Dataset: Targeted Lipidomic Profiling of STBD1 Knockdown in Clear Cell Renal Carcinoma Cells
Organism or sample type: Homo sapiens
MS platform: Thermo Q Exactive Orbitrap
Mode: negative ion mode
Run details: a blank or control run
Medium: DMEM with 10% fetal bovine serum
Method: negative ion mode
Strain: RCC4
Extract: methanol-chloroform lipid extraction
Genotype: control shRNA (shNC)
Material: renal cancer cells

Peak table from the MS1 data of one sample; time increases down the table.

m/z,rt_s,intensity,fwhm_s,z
567.770,1081,1.5e4,53,-
239.165,1083,1.5e4,215,-
343.249,1083,1.4e4,58,-
311.188,1083,1.1e4,22,-
353.132,1083,1.0e4,18,-
822.730,1084,1.4e4,58,-
645.786,1084,1.3e4,23,-
254.001,1084,1.1e4,17,-
275.150,1084,1.1e4,21,-
359.876,1086,1.5e4,126,-
362.167,1086,1.4e4,26,-
625.729,1086,1.1e4,19,-
267.161,1086,1.0e4,51,-
420.038,1086,1.0e4,27,-
205.050,1086,9.6e3,18,-
303.145,1088,1.4e4,223,-
576.782,1088,1.0e4,16,-
313.166,1089,1.1e4,35,-
443.912,1089,1.1e4,23,-
633.760,1089,1.0e4,21,-
736.681,1089,1.0e4,18,-
340.237,1091,1.5e4,99,-
209.082,1091,1.2e4,66,-
216.879,1091,1.1e4,24,-
574.785,1093,1.2e4,16,-
233.914,1093,9.5e3,13,-
482.792,1094,4.8e4,187,-
516.827,1094,1.7e4,106,-
497.139,1094,1.4e4,118,-
285.171,1094,1.3e4,24,-
734.684,1096,1.2e4,40,-
658.666,1096,1.1e4,26,-
297.244,1097,5.6e4,436,-
443.302,1097,1.4e4,139,-
250.145,1097,1.0e4,24,-
309.208,1099,1.6e4,249,-
491.360,1101,2.2e4,238,-
511.884,1101,1.0e4,8,-
742.716,1101,1.0e4,15,-
565.773,1101,9.8e3,15,-
